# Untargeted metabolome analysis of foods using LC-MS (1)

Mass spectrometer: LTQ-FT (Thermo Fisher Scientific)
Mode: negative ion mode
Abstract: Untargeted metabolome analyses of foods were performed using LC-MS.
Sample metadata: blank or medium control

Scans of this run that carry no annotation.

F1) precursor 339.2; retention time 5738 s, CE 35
strong (>30%): 183.1 271.3 321.3
medium (5-30%): 184.1 277.2 322.3 323.4

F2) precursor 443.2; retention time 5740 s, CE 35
strong (>30%): 387.4 425.3
medium (5-30%): 178.9 277.2 335.3 353.3 388.5 389.4 397.2 399.0

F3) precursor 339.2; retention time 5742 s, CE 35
strong (>30%): 183.0 321.3
medium (5-30%): 271.3 277.4 295.3 323.3

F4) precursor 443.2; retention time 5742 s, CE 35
strong (>30%): 387.4 389.4 425.2
medium (5-30%): 337.5 339.3 353.3 388.5 397.2 399.3 407.3

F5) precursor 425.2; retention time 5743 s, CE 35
strong (>30%): 407.3
medium (5-30%): 253.5 319.5 331.4 363.4 379.4 381.3 389.0 395.5 408.3

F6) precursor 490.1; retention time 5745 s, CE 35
strong (>30%): 454.3
weak (<5%): 472.3 473.2

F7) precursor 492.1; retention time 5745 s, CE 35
strong (>30%): 454.2 456.3
medium (5-30%): 455.4 457.4 473.9 474.8 475.6

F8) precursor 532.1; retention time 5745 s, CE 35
strong (>30%): 496.2 497.3
medium (5-30%): 242.8 243.9 272.0 425.3 495.3 513.6 514.4 515.4

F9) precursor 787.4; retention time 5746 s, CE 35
strong (>30%): 456.2 457.2
medium (5-30%): 421.2 441.2 699.5 700.5 740.6 746.8 749.8 750.9

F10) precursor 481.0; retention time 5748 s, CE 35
strong (>30%): 169.0 281.1 331.0 412.2 463.3
medium (5-30%): 219.1 406.4 413.3 437.4 445.2

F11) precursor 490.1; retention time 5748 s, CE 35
strong (>30%): 454.2
medium (5-30%): 471.4
weak (<5%): 472.4

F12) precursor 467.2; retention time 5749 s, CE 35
strong (>30%): 449.3
medium (5-30%): 450.3

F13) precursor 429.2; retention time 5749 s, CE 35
strong (>30%): 339.3 341.3 411.2 413.2
medium (5-30%): 361.3 369.3 371.2 393.0 393.9 414.2

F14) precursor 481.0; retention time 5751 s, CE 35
strong (>30%): 219.1 281.0 331.1 434.2 435.3 437.3 462.5 463.3
medium (5-30%): 168.8 449.3

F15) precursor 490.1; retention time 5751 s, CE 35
strong (>30%): 454.2
weak (<5%): 452.3

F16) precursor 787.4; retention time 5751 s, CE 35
strong (>30%): 456.2 457.3
medium (5-30%): 454.4 455.6 699.5 748.4 750.6 751.5
weak (<5%): 749.5

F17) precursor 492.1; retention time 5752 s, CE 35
strong (>30%): 454.3 455.3 456.2
medium (5-30%): 473.4 475.4

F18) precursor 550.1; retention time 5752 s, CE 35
strong (>30%): 219.9 454.3 514.2
medium (5-30%): 201.9 503.2 505.3 506.5 531.2 532.2 533.1

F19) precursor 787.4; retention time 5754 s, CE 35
strong (>30%): 456.2 457.3
medium (5-30%): 454.3 455.3 750.6 751.5
weak (<5%): 699.5

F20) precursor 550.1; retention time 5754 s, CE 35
strong (>30%): 219.9 454.2 514.2
medium (5-30%): 201.9 479.4 513.5 532.2
weak (<5%): 506.1

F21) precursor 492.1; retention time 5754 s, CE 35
strong (>30%): 454.3 456.3
medium (5-30%): 455.4 457.1

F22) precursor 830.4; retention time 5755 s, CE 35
strong (>30%): 454.3 495.3 498.3 524.8 783.9 784.6 792.7 794.1
medium (5-30%): 500.4 654.3

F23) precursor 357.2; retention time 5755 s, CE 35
strong (>30%): 339.3
medium (5-30%): 215.2 243.2 285.2 297.4 323.2 341.3
weak (<5%): 187.0 229.2 231.2

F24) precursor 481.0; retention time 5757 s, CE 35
strong (>30%): 281.1 331.1 435.2 462.3 463.2
medium (5-30%): 169.0 413.3 414.2 437.3 442.1

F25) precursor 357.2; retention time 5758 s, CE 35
strong (>30%): 339.3
medium (5-30%): 243.1 257.2 313.2 341.2
weak (<5%): 271.3 315.2

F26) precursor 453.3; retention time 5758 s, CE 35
strong (>30%): 407.3
medium (5-30%): 200.8 435.4

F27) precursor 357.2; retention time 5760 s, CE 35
strong (>30%): 339.3
medium (5-30%): 299.4 323.3 341.2
weak (<5%): 229.1

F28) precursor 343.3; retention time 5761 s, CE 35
strong (>30%): 325.4
medium (5-30%): 311.4 327.2

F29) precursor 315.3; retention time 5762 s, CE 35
strong (>30%): 253.2 297.2

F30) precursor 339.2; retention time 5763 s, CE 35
strong (>30%): 271.3 321.2
medium (5-30%): 183.0 295.3 311.3 323.3

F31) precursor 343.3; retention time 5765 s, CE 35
strong (>30%): 325.4
medium (5-30%): 311.3 327.4

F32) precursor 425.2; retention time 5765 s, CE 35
strong (>30%): 407.4
medium (5-30%): 256.1 340.5 353.2 357.3 363.3 367.4 379.5 389.1 408.2

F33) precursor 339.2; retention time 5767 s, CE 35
strong (>30%): 271.3 321.3
medium (5-30%): 183.0 295.3 311.3 323.3
weak (<5%): 155.1 184.0

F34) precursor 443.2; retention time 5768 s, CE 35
strong (>30%): 337.3 387.3 389.3 425.3
medium (5-30%): 353.2 375.1 388.2 399.3 406.4 426.0

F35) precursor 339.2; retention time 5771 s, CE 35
strong (>30%): 271.3 321.2
medium (5-30%): 183.0 183.9 197.1 295.1 323.2
weak (<5%): 339.4

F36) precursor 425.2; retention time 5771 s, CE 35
strong (>30%): 407.3
medium (5-30%): 187.1 335.3 353.3 363.5 371.0 380.8 381.5 389.2 405.0

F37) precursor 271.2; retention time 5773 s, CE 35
strong (>30%): 225.2 227.1 235.0 253.1
medium (5-30%): 93.1 129.0 211.3 217.3 227.9 252.5

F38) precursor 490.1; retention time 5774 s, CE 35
strong (>30%): 454.3
weak (<5%): 452.1

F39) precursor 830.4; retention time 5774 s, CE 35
strong (>30%): 794.4
medium (5-30%): 495.4 500.1 574.1 702.2 757.2 791.4 792.9 811.7 812.5

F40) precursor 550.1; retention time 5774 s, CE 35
strong (>30%): 219.9 454.2 514.3
medium (5-30%): 166.9 201.8 462.2 505.4 513.3 531.2 532.1

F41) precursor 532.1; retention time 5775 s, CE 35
strong (>30%): 496.3 514.2
medium (5-30%): 242.9 257.9 327.1 487.2 495.7 497.2 513.3 515.2

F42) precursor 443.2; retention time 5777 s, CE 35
strong (>30%): 353.2 387.3 399.2 425.3
medium (5-30%): 164.9 355.2 389.3 406.3 407.2 424.3

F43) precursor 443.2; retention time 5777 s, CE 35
strong (>30%): 387.4 425.3
medium (5-30%): 277.2 337.2 353.3 388.4 389.4 397.2 399.1 407.3

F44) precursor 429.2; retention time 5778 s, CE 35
strong (>30%): 339.3 411.2
medium (5-30%): 355.1 357.4 383.3 385.3 392.8 394.1 412.0 413.2

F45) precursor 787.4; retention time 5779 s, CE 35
strong (>30%): 456.3
medium (5-30%): 454.2 455.4 457.4 749.6 750.6 751.6

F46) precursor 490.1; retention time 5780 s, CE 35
strong (>30%): 454.2

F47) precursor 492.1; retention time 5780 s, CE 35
strong (>30%): 454.2 456.2
medium (5-30%): 455.2

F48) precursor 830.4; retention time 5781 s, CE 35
strong (>30%): 794.3
medium (5-30%): 454.2 495.4 500.1 737.3 776.4 784.3 786.3 791.5 812.5

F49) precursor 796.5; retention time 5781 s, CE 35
strong (>30%): 454.2 468.2 751.5 762.5
medium (5-30%): 752.5 760.5
weak (<5%): 432.2 776.7

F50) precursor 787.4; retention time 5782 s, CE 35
strong (>30%): 456.2 457.2
medium (5-30%): 454.3 455.4 748.4 749.6 750.6 751.6

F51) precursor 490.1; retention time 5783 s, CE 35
strong (>30%): 454.2

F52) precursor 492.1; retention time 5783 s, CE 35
strong (>30%): 454.2 456.2
medium (5-30%): 455.3
weak (<5%): 474.3

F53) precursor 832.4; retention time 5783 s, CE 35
strong (>30%): 786.6 796.3
medium (5-30%): 454.9 456.2 495.5 497.2 502.3 659.6 813.4 814.7

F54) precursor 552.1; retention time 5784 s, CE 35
strong (>30%): 221.9 456.2
medium (5-30%): 203.9 219.9 221.1 455.2 506.5 514.3 515.3 516.3

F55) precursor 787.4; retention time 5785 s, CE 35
strong (>30%): 456.3
medium (5-30%): 454.2 455.3 457.2 750.5 751.6
weak (<5%): 748.5 749.5

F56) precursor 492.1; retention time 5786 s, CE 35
strong (>30%): 454.2 456.2
medium (5-30%): 455.2

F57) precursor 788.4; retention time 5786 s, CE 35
strong (>30%): 456.1 457.2 458.3
medium (5-30%): 454.2 701.4 742.5 749.7 750.6 751.6 752.6

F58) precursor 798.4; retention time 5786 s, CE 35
strong (>30%): 454.3 468.1 751.6 762.5
medium (5-30%): 432.2 752.7
weak (<5%): 439.4 453.6 466.2 468.7

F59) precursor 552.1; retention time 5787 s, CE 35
strong (>30%): 219.8 221.9 455.4 456.3
medium (5-30%): 203.9 507.3 514.4 515.3 516.2 533.4

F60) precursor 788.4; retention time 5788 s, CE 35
strong (>30%): 456.2 457.2 458.3
medium (5-30%): 455.3 701.6 742.4 749.5 750.5 751.5 752.6

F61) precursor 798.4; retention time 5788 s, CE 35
strong (>30%): 454.2 468.2
medium (5-30%): 369.4 411.2 432.0 498.2 751.6 752.4 762.4 780.2

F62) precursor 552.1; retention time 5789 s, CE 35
strong (>30%): 221.8 456.3
medium (5-30%): 203.8 219.9 455.1 506.2 507.3 514.1 516.3 534.4

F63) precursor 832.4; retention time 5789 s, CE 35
strong (>30%): 496.8 785.8 794.0 795.4 796.3 814.1
medium (5-30%): 539.4 576.2 686.4 830.8

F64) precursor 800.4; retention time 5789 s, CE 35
strong (>30%): 455.3 456.2 469.4 470.2 762.6 763.6 764.5
medium (5-30%): 454.3 468.3 781.9

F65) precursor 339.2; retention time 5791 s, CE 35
strong (>30%): 183.0 271.3 321.2
medium (5-30%): 184.1 275.4 323.2
weak (<5%): 170.0 295.3

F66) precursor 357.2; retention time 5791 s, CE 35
strong (>30%): 339.3
medium (5-30%): 243.1 271.3 323.3 341.4
weak (<5%): 229.2 257.2

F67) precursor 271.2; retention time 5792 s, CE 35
strong (>30%): 226.1 254.1
medium (5-30%): 98.2 113.9 131.8 204.0 212.1 214.1 228.3 230.1

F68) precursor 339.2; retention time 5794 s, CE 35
strong (>30%): 183.1 271.3 321.2
medium (5-30%): 184.0 295.2 311.1 323.2
weak (<5%): 339.2

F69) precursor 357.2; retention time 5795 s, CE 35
strong (>30%): 339.3
medium (5-30%): 285.3 323.3 341.4
weak (<5%): 243.3 263.3 271.3 299.2

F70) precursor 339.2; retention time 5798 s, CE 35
strong (>30%): 271.3 321.2
medium (5-30%): 183.0 295.1 311.1 323.4

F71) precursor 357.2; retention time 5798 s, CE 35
strong (>30%): 339.2
medium (5-30%): 299.3 323.3 341.3
weak (<5%): 243.2 269.3 297.2

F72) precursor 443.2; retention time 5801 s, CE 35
strong (>30%): 387.5
medium (5-30%): 339.4 353.4 371.5 389.4 397.1 399.2 407.5 424.3 425.3

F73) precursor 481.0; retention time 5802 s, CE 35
strong (>30%): 281.1 331.0 411.9 413.0 437.5 445.2 463.5
medium (5-30%): 218.9 401.6 449.1

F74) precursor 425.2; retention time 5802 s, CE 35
strong (>30%): 353.4 381.5 406.6 407.4
medium (5-30%): 335.4 363.2 365.3 379.2 389.4 402.7

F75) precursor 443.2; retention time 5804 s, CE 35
strong (>30%): 353.2 387.5 388.4 424.6 425.4
medium (5-30%): 253.1 277.3 335.2 389.3 397.1

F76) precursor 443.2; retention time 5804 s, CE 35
strong (>30%): 353.4 387.4 389.3 425.1
medium (5-30%): 235.1 327.2 335.1 355.4 374.9 407.7

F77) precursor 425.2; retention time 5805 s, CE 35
strong (>30%): 363.4 407.2
medium (5-30%): 335.4 353.3 365.5 379.2 381.0 394.6 405.1 410.0

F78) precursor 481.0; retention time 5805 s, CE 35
strong (>30%): 280.9 331.1 463.3
medium (5-30%): 168.9 219.0 412.6 423.5 437.4 445.2 449.3

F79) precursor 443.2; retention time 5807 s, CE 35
strong (>30%): 353.4 387.4
medium (5-30%): 277.2 337.3 375.1 388.5 389.5 399.5 425.4 427.2

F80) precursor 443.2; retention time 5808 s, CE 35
strong (>30%): 387.4 388.7 425.2
medium (5-30%): 335.3 353.2 355.2 389.4 398.1 399.4 415.4

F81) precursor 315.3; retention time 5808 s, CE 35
strong (>30%): 253.3 297.3

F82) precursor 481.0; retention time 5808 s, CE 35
strong (>30%): 219.1 281.1 412.2 413.0 436.7 462.3 463.3
medium (5-30%): 331.3 393.4 434.3

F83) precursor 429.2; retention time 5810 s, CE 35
strong (>30%): 341.2 411.3
medium (5-30%): 225.3 325.5 339.3 371.4 384.6 385.3 401.1 413.2

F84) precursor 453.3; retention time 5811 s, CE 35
strong (>30%): 407.4
medium (5-30%): 435.1

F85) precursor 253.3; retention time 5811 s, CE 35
strong (>30%): 225.3 235.1 237.3
medium (5-30%): 127.2 169.1 181.2 197.3 209.1 211.0 216.7

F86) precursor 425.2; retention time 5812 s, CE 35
strong (>30%): 353.2 407.4
medium (5-30%): 335.5 357.4 363.4 379.3 381.4 389.3 396.4 409.7

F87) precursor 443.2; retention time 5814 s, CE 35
strong (>30%): 353.3 387.4 389.5 407.2 424.8 425.6
medium (5-30%): 337.2 339.4 375.2 388.5

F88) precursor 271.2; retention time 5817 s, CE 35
strong (>30%): 212.2 228.1 228.9 235.3 254.0 256.3
medium (5-30%): 204.1 241.8 252.2

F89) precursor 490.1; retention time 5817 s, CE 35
strong (>30%): 454.2
medium (5-30%): 471.5
weak (<5%): 455.3

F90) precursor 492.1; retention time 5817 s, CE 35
strong (>30%): 454.2 455.6 456.3
medium (5-30%): 473.5 474.6 475.5

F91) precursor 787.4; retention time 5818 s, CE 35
strong (>30%): 456.2
medium (5-30%): 454.2 455.2 457.2 748.4 749.5 750.5 751.5
weak (<5%): 699.5 769.2

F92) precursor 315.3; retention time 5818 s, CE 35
strong (>30%): 253.2 297.3

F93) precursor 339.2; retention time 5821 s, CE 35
strong (>30%): 183.0 271.2 321.3
medium (5-30%): 184.1 294.7 295.4 323.2
weak (<5%): 197.1 245.2

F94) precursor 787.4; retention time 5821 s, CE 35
strong (>30%): 456.2 457.3
medium (5-30%): 454.2 455.1 748.4 749.9 750.6 751.6

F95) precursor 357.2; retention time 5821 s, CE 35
strong (>30%): 339.3
medium (5-30%): 215.2 229.2 243.2 257.2 271.3 285.2 299.3 323.3 341.4

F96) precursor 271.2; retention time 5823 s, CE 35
strong (>30%): 225.3 253.2
medium (5-30%): 211.1 213.0 227.1 229.1 235.1 240.9 255.3
weak (<5%): 93.1

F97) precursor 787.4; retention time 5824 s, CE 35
strong (>30%): 456.2 457.2
medium (5-30%): 454.2 455.4 748.6 749.6 750.5 751.7
weak (<5%): 441.3

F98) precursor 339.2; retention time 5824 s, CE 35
strong (>30%): 183.1 271.3 321.3
medium (5-30%): 184.0 323.3
weak (<5%): 245.2 285.0 295.2 311.4

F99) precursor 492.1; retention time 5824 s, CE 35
strong (>30%): 454.2 456.2
medium (5-30%): 455.1

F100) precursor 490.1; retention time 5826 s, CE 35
strong (>30%): 454.2
medium (5-30%): 472.3

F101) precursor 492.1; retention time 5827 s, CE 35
strong (>30%): 454.2 456.2
medium (5-30%): 455.3
weak (<5%): 474.4 475.4

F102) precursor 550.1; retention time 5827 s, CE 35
strong (>30%): 219.9 454.3 514.2
medium (5-30%): 201.9 506.3 531.5 532.3
weak (<5%): 323.1 512.2 535.2

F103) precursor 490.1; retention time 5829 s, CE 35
strong (>30%): 454.2

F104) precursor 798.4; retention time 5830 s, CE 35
strong (>30%): 454.2 468.1 762.4
medium (5-30%): 285.0 355.8 412.2 432.3 612.3 769.7 777.7

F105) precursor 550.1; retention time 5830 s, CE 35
strong (>30%): 219.9 454.2 514.1
medium (5-30%): 478.3 495.2 504.2 505.4 531.5 532.3 535.2

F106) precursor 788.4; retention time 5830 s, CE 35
strong (>30%): 456.2 457.3 458.3
medium (5-30%): 454.2 700.3 701.5 742.1 749.5 750.5 751.8

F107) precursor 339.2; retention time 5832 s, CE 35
strong (>30%): 182.9 271.3 321.3
medium (5-30%): 295.2 323.3
weak (<5%): 322.2

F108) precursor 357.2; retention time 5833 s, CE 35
strong (>30%): 339.3
medium (5-30%): 215.2 229.2 243.2 257.1 271.4 285.2 323.4 341.3
weak (<5%): 299.2

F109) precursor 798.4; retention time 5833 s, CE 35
strong (>30%): 454.2 468.2 762.5
medium (5-30%): 257.1 432.2 467.2 739.8 751.9 752.6 780.4

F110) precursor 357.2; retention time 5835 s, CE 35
strong (>30%): 339.3
medium (5-30%): 229.2 243.1 271.2 341.4
weak (<5%): 263.4 269.1 285.2 299.3

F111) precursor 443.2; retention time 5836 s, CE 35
strong (>30%): 353.3 387.4 389.4 407.2 425.3
medium (5-30%): 237.2 277.5 339.4 388.4 415.4

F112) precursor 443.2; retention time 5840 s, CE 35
strong (>30%): 387.4 389.1 425.3
medium (5-30%): 235.5 277.4 353.2 389.9 399.1 415.3 424.3

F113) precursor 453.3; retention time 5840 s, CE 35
strong (>30%): 407.4
weak (<5%): 200.8 435.4

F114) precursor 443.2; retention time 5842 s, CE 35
strong (>30%): 353.3 387.4 389.4
medium (5-30%): 337.4 388.6 397.4 399.3 407.3 425.5 426.6

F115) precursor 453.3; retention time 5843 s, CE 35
strong (>30%): 407.3
medium (5-30%): 200.9 435.0

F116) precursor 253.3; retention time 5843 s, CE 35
strong (>30%): 209.0 225.2 235.1 237.2
medium (5-30%): 141.2 146.9 181.2 211.2 216.9 236.0

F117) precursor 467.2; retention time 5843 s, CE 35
strong (>30%): 449.3
medium (5-30%): 450.4 451.4

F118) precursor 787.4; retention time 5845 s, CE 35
strong (>30%): 456.2 457.3
medium (5-30%): 454.3 455.2 748.4 749.5 750.5 751.5
